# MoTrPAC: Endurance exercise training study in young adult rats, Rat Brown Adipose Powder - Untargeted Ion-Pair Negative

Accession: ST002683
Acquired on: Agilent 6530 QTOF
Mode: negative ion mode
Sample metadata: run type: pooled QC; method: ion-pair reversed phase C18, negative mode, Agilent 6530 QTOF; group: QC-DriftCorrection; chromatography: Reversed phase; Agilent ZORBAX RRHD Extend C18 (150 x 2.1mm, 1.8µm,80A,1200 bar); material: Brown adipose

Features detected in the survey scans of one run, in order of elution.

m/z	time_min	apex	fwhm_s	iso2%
794.924	14.50	3.7e3	4	-
807.989	14.50	3.5e3	12	-
243.188	14.50	2.3e3	4	-
389.293	14.52	6.4e3	35	-
291.186	14.52	3.7e3	4	-
1148.009	14.52	3.3e3	42	-
999.992	14.52	2.8e3	17	-
388.231	14.54	8.7e3	5	-
1044.296	14.54	4.9e3	7	-
1116.006	14.54	3.2e3	19	-
868.031	14.54	2.6e3	8	-
62.985	14.54	2.4e3	8	-
991.989	14.54	2.4e3	7	-
564.294	14.55	8.1e3	5	-
494.281	14.55	4.1e3	6	-
489.348	14.57	5.1e3	9	-
581.313	14.57	5.0e3	5	-
611.360	14.57	4.5e3	11	-
1011.990	14.57	2.3e3	6	-
683.234	14.59	8.6e3	4	-
768.211	14.59	4.8e3	5	-
853.184	14.59	3.3e3	4	-
592.311	14.59	3.1e3	5	-
905.984	14.60	8.7e3	17	-
990.965	14.60	6.9e3	16	-
529.314	14.60	6.6e3	4	-
995.402	14.60	2.6e3	4	-
505.330	14.62	7.3e3	7	-
280.153	14.62	5.1e3	18	-
518.252	14.62	4.2e3	5	-
1160.911	14.62	3.6e3	14	-
810.573	14.62	3.4e3	22	-
527.311	14.62	3.1e3	10	-
314.161	14.64	1.0e4	9	-
227.197	14.64	6.2e3	5	-
745.447	14.64	5.9e3	7	-
901.237	14.64	3.8e3	9	-
822.012	14.64	2.8e3	15	-
557.416	14.65	7.5e3	6	-
364.155	14.65	4.7e3	3	-
143.988	14.65	3.5e3	11	-
979.462	14.65	3.4e3	8	-
483.113	14.65	2.9e3	10	-
402.289	14.65	2.5e3	10	-
607.364	14.65	2.3e3	9	-
808.571	14.67	9.9e3	24	-
985.205	14.67	7.7e3	8	27
824.532	14.67	6.4e3	8	28
624.328	14.67	5.5e3	8	-
1155.157	14.67	4.6e3	10	-
570.310	14.67	3.1e3	28	-
985.216	14.69	8.8e3	7	23
389.300	14.69	5.3e3	10	-
734.395	14.69	4.1e3	5	-
1149.413	14.69	2.5e3	6	-
821.009	14.70	1.1e4	15	-
900.238	14.70	1.1e4	7	-
393.160	14.70	1.1e4	9	-
482.112	14.70	7.9e3	8	-
496.299	14.70	7.1e3	7	-
1070.188	14.70	6.7e3	7	23
1000.278	14.70	4.3e3	8	-
494.313	14.70	4.2e3	36	-
1064.431	14.70	3.8e3	8	-
374.153	14.70	3.5e3	9	-
752.474	14.70	3.3e3	8	-
411.085	14.70	2.6e3	5	-
478.137	14.70	2.2e3	9	-
397.216	14.72	9.1e3	7	-
603.292	14.72	3.1e3	5	-
637.342	14.72	2.3e3	7	-
644.312	14.72	2.3e3	7	-
578.359	14.72	2.3e3	10	-
540.301	14.74	7.9e3	6	-
643.272	14.74	6.5e3	3	-
567.339	14.74	5.7e3	8	-
953.420	14.74	5.2e3	6	-
931.441	14.74	4.8e3	6	-
526.303	14.74	3.9e3	6	-
562.282	14.74	3.6e3	9	-
555.331	14.74	3.6e3	4	-
474.250	14.74	3.3e3	6	-
520.256	14.74	2.8e3	6	-
477.309	14.74	2.5e3	9	-
475.329	14.74	2.4e3	20	-
731.606	14.74	2.4e3	10	-
874.200	14.75	1.2e4	5	-
959.175	14.75	7.3e3	5	-
1044.151	14.75	5.6e3	5	-
1129.127	14.75	3.7e3	5	-
522.303	14.79	8.1e3	5	-
656.832	14.79	6.8e3	7	-
765.244	14.79	6.6e3	4	-
653.246	14.79	4.6e3	4	-
298.156	14.79	3.9e3	36	-
253.217	14.79	3.0e3	5	-
996.741	14.79	3.0e3	5	-
382.130	14.79	2.2e3	17	-
544.276	14.82	1.1e4	5	-
130.944	14.82	9.5e3	31	-
